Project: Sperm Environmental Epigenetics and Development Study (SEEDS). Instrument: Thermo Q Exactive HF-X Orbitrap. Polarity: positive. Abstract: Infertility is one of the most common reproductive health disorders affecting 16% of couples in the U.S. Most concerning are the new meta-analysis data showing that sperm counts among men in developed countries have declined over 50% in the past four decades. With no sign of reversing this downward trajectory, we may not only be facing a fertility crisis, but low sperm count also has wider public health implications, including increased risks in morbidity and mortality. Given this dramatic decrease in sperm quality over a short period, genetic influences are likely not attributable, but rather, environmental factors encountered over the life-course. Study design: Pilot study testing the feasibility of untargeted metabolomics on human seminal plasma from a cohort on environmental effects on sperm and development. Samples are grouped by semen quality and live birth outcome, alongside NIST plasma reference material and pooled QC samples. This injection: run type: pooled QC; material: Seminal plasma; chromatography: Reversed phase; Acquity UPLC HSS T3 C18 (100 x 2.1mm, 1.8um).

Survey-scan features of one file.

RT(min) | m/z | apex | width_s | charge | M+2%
12.07 | 163.9876 | 1.1e7 | 107 | - | -
12.07 | 132.9584 | 1.1e7 | 23 | - | -
12.07 | 134.9966 | 7.2e6 | 10 | - | -
12.07 | 167.0228 | 3.0e6 | 134 | - | -
12.09 | 151.0054 | 2.0e7 | 16 | - | -
12.09 | 448.3059 | 1.8e7 | 6 | 1 | -
12.09 | 183.0806 | 9.1e6 | 9 | - | -
12.12 | 274.2740 | 2.5e7 | 5 | - | -
12.12 | 331.1878 | 7.9e6 | 6 | - | -
12.14 | 301.2162 | 2.1e7 | 5 | - | -
12.14 | 337.2372 | 2.1e7 | 5 | 1 | -
12.14 | 319.2267 | 1.8e7 | 5 | - | -
12.14 | 484.3061 | 6.5e6 | 5 | - | -
12.14 | 427.2668 | 3.1e6 | 13 | - | -
12.17 | 455.2253 | 4.6e6 | 7 | - | -
12.17 | 355.1880 | 3.6e6 | 5 | - | -
12.17 | 239.1253 | 1.4e6 | 6 | - | -
12.19 | 203.1067 | 5.4e6 | 3 | - | -
12.19 | 171.1169 | 3.8e6 | 3 | - | -
12.19 | 203.1431 | 3.8e6 | 5 | - | -
12.19 | 225.1122 | 3.8e6 | 3 | - | -
12.19 | 189.1275 | 3.1e6 | 3 | - | -
12.19 | 93.0700 | 2.5e6 | 5 | - | -
12.19 | 333.2061 | 2.5e6 | 5 | - | -
12.19 | 315.1953 | 2.1e6 | 5 | - | -
12.19 | 223.1673 | 1.9e6 | 14 | - | -
12.19 | 163.1118 | 1.4e6 | 6 | - | -
12.21 | 289.2161 | 2.6e7 | 3 | - | -
12.21 | 265.2161 | 2.5e7 | 3 | - | -
12.21 | 189.0911 | 2.4e7 | 3 | - | -
12.21 | 245.1900 | 2.2e7 | 3 | - | -
12.21 | 331.2267 | 2.0e7 | 3 | - | -
12.21 | 215.1431 | 1.8e7 | 3 | - | -
12.21 | 257.1899 | 1.6e7 | 3 | - | -
12.21 | 263.2005 | 1.5e7 | 3 | - | -
12.21 | 391.1792 | 1.5e7 | 5 | - | -
12.21 | 273.1848 | 1.4e7 | 3 | 1 | -
12.21 | 423.2054 | 1.4e7 | 5 | 1 | -
12.21 | 201.1274 | 1.4e7 | 3 | - | -
12.21 | 291.1954 | 1.3e7 | 3 | 1 | -
12.21 | 370.2588 | 1.2e7 | 5 | - | -
12.21 | 91.0543 | 1.1e7 | 5 | - | -
12.21 | 207.1016 | 1.1e7 | 3 | - | -
12.21 | 247.2056 | 1.0e7 | 3 | - | -
12.21 | 397.1961 | 9.1e6 | 5 | - | -
12.21 | 227.1794 | 8.9e6 | 3 | - | -
12.21 | 131.0857 | 8.8e6 | 3 | - | -
12.21 | 145.1013 | 7.9e6 | 3 | - | -
12.21 | 255.1743 | 7.5e6 | 3 | - | -
12.21 | 275.2005 | 7.3e6 | 5 | - | -
12.21 | 105.0700 | 6.2e6 | 5 | - | -
12.21 | 117.0700 | 6.2e6 | 3 | - | -
12.21 | 129.0700 | 6.0e6 | 8 | - | -
12.21 | 173.0962 | 5.9e6 | 3 | - | -
12.21 | 161.0962 | 5.8e6 | 5 | - | -
12.21 | 420.1595 | 5.2e6 | 5 | - | -
12.21 | 151.1119 | 5.2e6 | 3 | - | -
12.21 | 147.0806 | 5.1e6 | 3 | - | -
12.21 | 388.1331 | 4.8e6 | 5 | - | -
12.21 | 185.0962 | 4.5e6 | 5 | - | -
12.21 | 187.1482 | 4.5e6 | 3 | - | -
12.21 | 173.1326 | 4.5e6 | 3 | - | -
12.21 | 187.1119 | 4.4e6 | 5 | - | -
12.21 | 119.0857 | 4.4e6 | 5 | - | -
12.21 | 157.1013 | 4.3e6 | 3 | - | -
12.21 | 161.1326 | 4.0e6 | 8 | - | -
12.21 | 409.1519 | 3.9e6 | 5 | - | -
12.21 | 128.0622 | 3.9e6 | 3 | - | -
12.21 | 133.0649 | 3.6e6 | 3 | - | -
12.21 | 149.0962 | 3.4e6 | 3 | - | -
12.21 | 133.1013 | 3.4e6 | 5 | - | -
12.21 | 159.1170 | 3.2e6 | 3 | - | -
12.21 | 115.0543 | 3.0e6 | 3 | - | -
12.21 | 437.1848 | 3.0e6 | 5 | - | -
12.21 | 94.0414 | 3.0e6 | 6 | - | -
12.21 | 167.1068 | 2.9e6 | 5 | - | -
12.21 | 121.1013 | 2.8e6 | 5 | - | -
12.21 | 379.1860 | 2.8e6 | 5 | - | -
12.21 | 107.0493 | 2.6e6 | 5 | - | -
12.21 | 135.0806 | 2.5e6 | 6 | - | -
12.21 | 140.0684 | 2.4e6 | 6 | - | -
12.21 | 217.1224 | 2.3e6 | 3 | - | -
12.21 | 191.1067 | 2.3e6 | 5 | - | -
12.21 | 121.0649 | 2.2e6 | 5 | - | -
12.21 | 109.0649 | 2.1e6 | 5 | - | -
12.21 | 219.1381 | 2.1e6 | 5 | - | -
12.21 | 147.1170 | 2.1e6 | 3 | - | -
12.21 | 135.1169 | 1.7e6 | 5 | - | -
12.21 | 123.0806 | 1.7e6 | 6 | - | -
12.21 | 107.0856 | 1.7e6 | 5 | - | -
12.21 | 357.2034 | 1.7e6 | 5 | - | -
12.21 | 95.0492 | 1.5e6 | 3 | - | -
12.21 | 411.1659 | 1.4e6 | 8 | - | -
12.21 | 235.1692 | 1.4e6 | 6 | - | -
12.21 | 193.1201 | 1.1e6 | 6 | - | -
12.21 | 175.1483 | 1.1e6 | 5 | - | -
12.21 | 97.0649 | 1.0e6 | 6 | - | -
12.25 | 209.1537 | 1.9e6 | 7 | - | -
12.25 | 235.1307 | 1.9e6 | 7 | - | -
12.28 | 255.1566 | 9.7e6 | 5 | - | -
12.28 | 482.2903 | 7.9e6 | 7 | 1 | -
12.28 | 134.9966 | 6.8e6 | 9 | - | -
12.28 | 171.1380 | 1.2e6 | 11 | - | -
12.30 | 134.1176 | 1.8e7 | 36 | - | -
12.30 | 333.2059 | 9.7e6 | 5 | - | -
12.30 | 263.0561 | 5.1e6 | 26 | - | -
12.30 | 149.9975 | 4.6e6 | 171 | - | -
12.33 | 391.2090 | 1.3e7 | 5 | - | -
12.33 | 315.1954 | 4.0e6 | 6 | - | -
12.33 | 351.2163 | 2.6e6 | 6 | - | -
12.33 | 297.1848 | 2.4e6 | 8 | - | -
12.33 | 223.1304 | 1.4e6 | 6 | - | -
12.35 | 335.2215 | 1.5e7 | 4 | 1 | -
12.35 | 353.2321 | 7.4e6 | 4 | - | -
12.35 | 445.2198 | 8.2e5 | 9 | - | -
12.38 | 393.2246 | 2.1e7 | 4 | - | -
12.38 | 327.0079 | 1.4e7 | 7 | 1 | 96
12.38 | 352.9840 | 9.4e6 | 7 | - | -
12.38 | 331.0020 | 4.8e6 | 5 | - | -
12.38 | 357.2035 | 3.7e6 | 7 | - | -
12.38 | 482.2572 | 9.4e5 | 5 | - | -
12.40 | 273.2211 | 2.6e7 | 4 | - | -
12.40 | 277.2161 | 2.5e7 | 4 | 1 | -
12.40 | 265.2160 | 2.2e7 | 4 | - | -
12.40 | 275.2004 | 2.1e7 | 5 | 1 | -
12.40 | 393.1947 | 1.8e7 | 4 | - | -
12.40 | 425.2209 | 1.5e7 | 4 | - | -
12.40 | 289.2160 | 1.2e7 | 5 | - | -
12.40 | 355.1877 | 1.1e7 | 5 | 1 | -
12.40 | 399.2117 | 9.7e6 | 5 | 1 | -
12.40 | 91.0543 | 9.4e6 | 5 | - | -
12.40 | 257.1898 | 7.6e6 | 5 | - | -
12.40 | 191.1067 | 7.5e6 | 5 | - | -
12.40 | 422.1750 | 7.2e6 | 4 | - | -
12.40 | 131.0856 | 6.0e6 | 5 | - | -
12.40 | 105.0700 | 5.2e6 | 5 | - | -
12.40 | 145.1013 | 4.6e6 | 5 | - | -
12.40 | 117.0699 | 4.6e6 | 4 | - | -
12.40 | 193.1223 | 4.4e6 | 5 | - | -
12.40 | 173.1325 | 4.1e6 | 4 | - | -
12.40 | 247.2056 | 4.1e6 | 5 | - | -
12.40 | 129.0700 | 3.9e6 | 7 | - | -
12.40 | 185.1325 | 3.7e6 | 4 | - | -
12.40 | 177.1274 | 3.6e6 | 4 | - | -
12.40 | 94.0414 | 3.5e6 | 5 | - | -
12.40 | 217.1223 | 3.3e6 | 4 | - | -
12.40 | 159.1169 | 3.3e6 | 4 | - | -
12.40 | 119.0856 | 2.9e6 | 5 | - | -
12.40 | 147.1169 | 2.9e6 | 7 | - | -
12.40 | 235.1326 | 2.8e6 | 4 | - | -
12.40 | 107.0492 | 2.7e6 | 5 | - | -
12.40 | 109.1013 | 2.5e6 | 5 | - | -
12.40 | 219.1380 | 2.5e6 | 4 | - | -
12.40 | 93.0700 | 2.5e6 | 5 | - | -
12.40 | 175.1482 | 2.4e6 | 4 | - | -
12.40 | 149.1326 | 2.3e6 | 8 | - | -
12.40 | 259.2055 | 2.3e6 | 8 | - | -
12.40 | 135.1169 | 2.2e6 | 5 | - | -
12.40 | 187.1482 | 2.2e6 | 8 | - | -
12.40 | 109.0649 | 2.1e6 | 5 | - | -
12.40 | 140.0683 | 2.1e6 | 5 | - | -
12.40 | 121.0649 | 1.9e6 | 5 | - | -
12.40 | 133.1013 | 1.9e6 | 7 | - | -
12.40 | 320.1433 | 1.8e6 | 7 | - | -
12.40 | 107.0856 | 1.7e6 | 5 | - | -
12.40 | 121.1013 | 1.7e6 | 5 | - | -
12.40 | 207.1377 | 1.7e6 | 6 | - | -
12.40 | 413.1802 | 1.3e6 | 4 | - | -
12.40 | 161.0962 | 1.3e6 | 4 | - | -
12.40 | 359.2200 | 1.2e6 | 8 | - | -
12.40 | 235.1694 | 1.2e6 | 5 | - | -
12.40 | 233.1537 | 1.1e6 | 7 | - | -
12.40 | 195.1380 | 1.1e6 | 8 | - | -
12.40 | 149.0962 | 9.9e5 | 5 | - | -
12.42 | 335.1825 | 2.3e6 | 7 | - | -
12.46 | 230.2478 | 7.5e6 | 4 | - | -
12.46 | 263.1252 | 6.1e6 | 4 | - | -
12.46 | 181.1223 | 3.4e6 | 6 | - | -
12.49 | 321.2422 | 1.7e7 | 7 | - | -
12.49 | 249.1096 | 6.1e6 | 4 | - | -
12.49 | 205.1587 | 2.2e6 | 6 | - | -
12.51 | 116.9840 | 1.4e6 | 16 | - | -
12.51 | 416.2794 | 1.2e6 | 14 | - | -
12.51 | 277.0717 | 1.2e6 | 34 | - | -
12.51 | 171.1380 | 9.5e5 | 6 | - | -
12.54 | 163.9767 | 1.9e7 | 31 | 1 | -
12.54 | 161.0122 | 2.6e6 | 131 | - | -
12.54 | 271.1878 | 1.5e6 | 8 | - | -
12.54 | 197.0064 | 9.0e5 | 91 | - | -
12.56 | 295.2268 | 5.3e6 | 5 | 1 | -
12.56 | 357.2035 | 3.6e6 | 6 | - | -
12.56 | 253.1410 | 2.2e6 | 6 | - | -
12.56 | 219.1380 | 1.7e6 | 9 | - | -
12.61 | 237.1461 | 7.0e6 | 6 | - | -
12.61 | 244.2635 | 6.0e6 | 6 | - | -
12.61 | 309.2034 | 9.7e5 | 9 | - | -
12.61 | 127.1119 | 8.9e5 | 11 | - | -
12.64 | 134.1176 | 1.9e7 | 20 | - | -
12.64 | 163.9876 | 1.3e7 | 20 | 1 | -
12.64 | 134.9966 | 7.2e6 | 9 | - | -
12.64 | 277.1799 | 5.3e6 | 6 | - | -
12.64 | 151.0164 | 9.0e5 | 261 | - | -
12.67 | 353.2297 | 1.6e7 | 6 | 1 | -
12.67 | 355.1879 | 3.2e6 | 11 | - | -
12.67 | 331.2478 | 2.8e6 | 9 | - | -
12.67 | 315.1954 | 2.0e6 | 6 | - | -
12.67 | 313.2372 | 1.8e6 | 6 | - | -
12.69 | 343.2090 | 2.2e6 | 5 | - | -
12.69 | 249.1460 | 2.0e6 | 6 | - | -
12.69 | 227.1636 | 8.3e5 | 8 | - | -
12.72 | 167.0703 | 1.0e7 | 5 | - | -
12.72 | 249.1825 | 4.8e6 | 6 | - | -
12.72 | 253.1410 | 2.9e6 | 5 | - | -
12.72 | 149.0598 | 2.6e6 | 5 | - | -
12.72 | 193.0385 | 2.0e6 | 164 | - | -
12.72 | 227.2006 | 1.4e6 | 9 | - | -
12.72 | 143.1068 | 1.1e6 | 6 | - | -
12.75 | 118.9791 | 1.9e7 | 17 | - | -
12.75 | 141.0911 | 1.4e7 | 6 | - | -
12.75 | 134.9965 | 6.7e6 | 8 | - | -
12.75 | 333.2061 | 1.9e6 | 6 | - | -
12.75 | 116.9840 | 1.2e6 | 8 | - | -
12.77 | 317.1722 | 8.3e6 | 6 | - | -
12.79 | 209.1536 | 2.4e6 | 8 | - | -
12.79 | 103.9782 | 1.7e6 | 170 | - | -
12.79 | 401.2298 | 1.1e6 | 6 | - | -
12.79 | 149.0158 | 9.1e5 | 53 | - | -
12.79 | 231.1356 | 8.5e5 | 6 | - | -
12.82 | 389.2298 | 1.5e7 | 9 | - | -
12.82 | 349.2373 | 3.1e6 | 9 | - | -
12.82 | 331.2266 | 1.8e6 | 6 | - | -
12.85 | 335.2216 | 7.5e6 | 6 | 1 | -
12.85 | 244.2635 | 4.5e6 | 8 | - | -
12.87 | 304.2846 | 2.9e6 | 5 | - | -
12.87 | 430.2954 | 2.3e6 | 12 | 1 | -
12.90 | 267.1566 | 3.2e6 | 9 | - | -
12.92 | 215.1431 | 1.7e7 | 6 | - | -
12.92 | 281.1899 | 9.0e6 | 8 | - | -
12.92 | 405.1948 | 8.6e6 | 6 | 1 | -
12.92 | 373.1685 | 8.0e6 | 6 | 1 | -
12.92 | 359.2191 | 6.7e6 | 6 | - | -
12.92 | 379.1854 | 4.8e6 | 6 | - | -
12.92 | 301.2161 | 3.8e6 | 6 | - | -
12.92 | 423.1676 | 3.0e6 | 8 | - | -
12.92 | 159.0806 | 2.8e6 | 11 | - | -
12.92 | 89.2992 | 2.2e6 | 11 | - | -
12.92 | 271.2055 | 1.6e6 | 11 | - | -
12.92 | 116.9840 | 1.2e6 | 20 | - | -
12.92 | 203.1432 | 1.1e6 | 6 | - | -
12.92 | 131.0857 | 1.1e6 | 6 | - | -
12.92 | 117.0700 | 1.0e6 | 11 | - | -
12.92 | 133.0649 | 9.9e5 | 5 | - | -
12.92 | 421.1680 | 9.2e5 | 11 | - | -
12.97 | 149.0598 | 6.9e6 | 5 | - | -
13.00 | 129.1275 | 3.2e6 | 5 | - | -
13.00 | 389.1409 | 2.0e6 | 8 | - | -
13.00 | 420.1594 | 1.7e6 | 11 | - | -
13.00 | 391.1413 | 1.5e6 | 11 | - | -
13.03 | 253.1409 | 2.2e6 | 6 | - | -
13.05 | 389.2298 | 5.1e6 | 6 | - | -
13.08 | 283.1879 | 5.0e6 | 6 | - | -
13.08 | 251.1617 | 2.4e6 | 8 | - | -
13.08 | 243.1955 | 2.1e6 | 6 | - | -
13.08 | 225.1464 | 1.3e6 | 8 | - | -
13.10 | 275.1616 | 1.3e7 | 8 | 1 | -
13.10 | 111.1169 | 4.9e6 | 6 | - | -
13.10 | 199.1693 | 4.2e6 | 6 | - | -
13.10 | 253.1799 | 3.5e6 | 6 | - | -
13.10 | 333.2423 | 3.4e6 | 5 | - | -
13.10 | 197.1173 | 2.5e6 | 6 | - | -
13.10 | 217.1799 | 1.2e6 | 12 | - | -
13.10 | 385.1984 | 1.1e6 | 6 | - | -
13.13 | 319.2267 | 2.0e7 | 6 | 1 | -
13.13 | 273.1096 | 1.9e7 | 5 | - | -
13.13 | 149.0233 | 4.8e6 | 6 | - | -
13.13 | 163.0391 | 2.9e6 | 6 | - | -
13.13 | 273.2212 | 2.7e6 | 6 | - | -
13.13 | 407.2105 | 2.6e6 | 6 | - | -
13.13 | 181.0496 | 2.6e6 | 6 | - | -
13.13 | 207.1356 | 1.8e6 | 6 | - | -
13.13 | 283.2056 | 1.4e6 | 12 | - | -
13.13 | 185.1538 | 8.2e5 | 11 | - | -
13.15 | 337.2371 | 2.3e7 | 6 | 1 | -
13.15 | 219.1744 | 2.2e6 | 5 | - | -
13.15 | 291.2317 | 2.1e6 | 5 | - | -
13.15 | 116.9840 | 1.2e6 | 16 | - | -
13.15 | 351.2529 | 1.2e6 | 8 | - | -
13.18 | 120.9795 | 2.3e7 | 43 | - | -
13.18 | 403.2455 | 9.6e6 | 6 | 1 | -
13.18 | 345.2423 | 5.1e6 | 6 | - | -
13.18 | 327.2318 | 3.9e6 | 8 | - | -
13.18 | 363.2529 | 2.9e6 | 6 | - | -
13.18 | 93.0547 | 1.9e6 | 493 | - | -
13.18 | 139.0754 | 1.1e6 | 8 | - | -
13.18 | 267.1576 | 9.6e5 | 11 | - | -
13.20 | 151.0053 | 2.1e7 | 25 | - | -
13.20 | 134.1176 | 2.0e7 | 28 | - | -
13.20 | 99.0805 | 1.6e7 | 357 | - | -
13.20 | 182.0237 | 1.3e7 | 93 | - | -
13.20 | 357.2035 | 7.9e6 | 9 | - | -
13.20 | 134.9966 | 6.7e6 | 125 | - | -
13.20 | 299.2005 | 3.1e6 | 8 | - | -
13.26 | 296.2195 | 2.7e6 | 6 | - | -
13.26 | 228.1959 | 1.8e6 | 11 | - | -
13.26 | 221.1512 | 8.8e5 | 10 | - | -
13.28 | 295.2267 | 3.4e6 | 5 | - | -
13.31 | 353.2298 | 1.8e7 | 6 | 1 | -
13.31 | 181.0384 | 1.1e7 | 76 | - | -
13.31 | 256.2270 | 4.0e6 | 6 | - | -
13.31 | 310.2352 | 2.9e6 | 6 | - | -
13.31 | 405.2613 | 2.3e6 | 8 | - | -
13.31 | 278.2090 | 1.9e6 | 6 | - | -
13.31 | 185.9742 | 9.0e5 | 252 | - | -
13.34 | 163.9876 | 1.4e7 | 40 | - | -
13.34 | 122.9750 | 9.1e6 | 63 | - | -
13.34 | 135.0330 | 3.6e6 | 159 | - | -
13.34 | 150.0156 | 3.4e6 | 159 | - | -
13.36 | 132.9584 | 1.1e7 | 14 | - | -
13.36 | 311.2191 | 7.2e6 | 6 | 1 | -
13.36 | 139.0750 | 1.1e6 | 11 | - | -
13.36 | 306.2638 | 1.0e6 | 5 | - | -
13.36 | 387.2146 | 8.1e5 | 13 | - | -
13.39 | 198.1853 | 1.1e7 | 5 | - | -
13.39 | 144.9810 | 2.5e6 | 170 | - | -
13.39 | 172.9790 | 2.0e6 | 184 | - | -
13.39 | 251.1980 | 1.6e6 | 6 | - | -
13.39 | 121.1013 | 1.1e6 | 8 | - | -
13.39 | 180.0284 | 8.2e5 | 305 | - | -
13.41 | 135.1169 | 5.7e6 | 5 | - | -
13.41 | 265.1772 | 9.6e5 | 12 | - | -
13.41 | 188.9824 | 8.2e5 | 70 | - | -
13.44 | 269.1722 | 3.5e6 | 8 | - | -
13.47 | 134.1176 | 2.1e7 | 12 | - | -
13.47 | 168.9804 | 2.0e7 | 69 | - | -
13.47 | 317.1722 | 3.7e6 | 5 | - | -
13.47 | 136.0045 | 3.2e6 | 157 | - | -
13.47 | 233.0697 | 1.5e6 | 153 | - | -
13.47 | 239.1272 | 1.4e6 | 8 | - | -
13.47 | 70.9805 | 9.2e5 | 276 | - | -
13.49 | 258.2791 | 1.4e6 | 6 | - | -
13.49 | 176.9745 | 8.5e5 | 316 | - | -
13.52 | 347.1253 | 3.4e6 | 5 | - | -
13.52 | 370.2046 | 3.3e6 | 9 | - | -
13.55 | 191.1795 | 2.0e7 | 8 | - | -
13.55 | 223.2057 | 1.4e7 | 6 | - | -
13.55 | 209.1900 | 1.3e7 | 9 | - | -
13.55 | 299.1617 | 1.0e7 | 5 | - | -
13.55 | 135.1169 | 9.2e6 | 6 | - | -
13.55 | 153.1275 | 8.6e6 | 6 | 1 | -
13.55 | 311.1529 | 4.6e6 | 8 | - | -
13.55 | 221.1173 | 4.0e6 | 5 | - | -
13.55 | 109.1013 | 2.6e6 | 6 | - | -
13.55 | 383.2193 | 2.3e6 | 5 | - | -
13.55 | 95.0856 | 2.3e6 | 6 | - | -
13.55 | 121.1013 | 1.7e6 | 6 | - | -
13.55 | 107.0856 | 1.6e6 | 8 | - | -
13.55 | 105.0700 | 8.3e5 | 8 | - | -
13.57 | 241.1773 | 4.9e6 | 6 | - | -
13.57 | 272.2947 | 2.4e6 | 8 | - | -
13.62 | 331.1878 | 2.2e6 | 8 | - | -
13.68 | 151.0054 | 2.3e7 | 6 | 1 | -
13.68 | 134.1176 | 2.1e7 | 11 | - | -
13.70 | 168.9804 | 2.1e7 | 12 | - | -
13.70 | 118.9791 | 1.8e7 | 8 | - | -
13.70 | 163.9876 | 1.5e7 | 8 | 1 | -
13.70 | 181.0385 | 1.1e7 | 86 | - | -
13.70 | 122.9750 | 1.0e7 | 8 | - | -
13.70 | 129.0304 | 8.4e6 | 80 | - | -
13.70 | 177.0072 | 6.2e6 | 159 | - | -
13.70 | 140.0764 | 5.9e6 | 196 | - | -
13.70 | 201.0435 | 4.7e6 | 152 | - | -
13.70 | 267.1929 | 8.2e5 | 9 | - | -
13.73 | 272.2947 | 2.8e6 | 8 | - | -
13.73 | 332.3311 | 2.0e6 | 5 | - | -
13.75 | 325.1985 | 9.6e5 | 6 | - | -
13.78 | 196.0030 | 1.5e7 | 71 | - | -
13.78 | 163.9768 | 1.3e7 | 73 | - | -
13.78 | 331.1879 | 1.2e7 | 6 | - | -
13.78 | 337.0748 | 4.4e6 | 12 | - | -
13.78 | 316.2846 | 3.5e6 | 6 | - | -
13.80 | 151.0053 | 2.0e7 | 5 | - | -
13.80 | 277.1798 | 1.6e7 | 5 | - | -
13.80 | 299.1617 | 9.2e6 | 5 | - | -
13.80 | 161.0962 | 2.4e6 | 6 | - | -
13.83 | 289.1772 | 1.4e6 | 6 | - | -
13.83 | 249.1853 | 1.2e6 | 6 | - | -
13.85 | 168.9804 | 2.1e7 | 9 | - | -
13.85 | 118.9791 | 1.7e7 | 8 | - | -
13.85 | 132.9584 | 1.1e7 | 9 | - | -
13.85 | 122.9750 | 1.1e7 | 9 | - | -
13.85 | 173.0289 | 1.0e7 | 9 | - | -
13.85 | 257.1511 | 4.8e6 | 5 | - | -
13.88 | 134.1176 | 2.2e7 | 28 | - | -
13.88 | 99.0805 | 1.5e7 | 133 | - | -
13.88 | 182.0237 | 1.3e7 | 115 | - | -
13.88 | 253.2138 | 6.9e6 | 9 | - | -
13.88 | 103.0067 | 4.2e6 | 159 | - | -
13.88 | 337.2348 | 2.7e6 | 11 | - | -
13.88 | 174.9757 | 1.3e6 | 188 | - | -
13.88 | 219.1380 | 1.2e6 | 6 | - | -
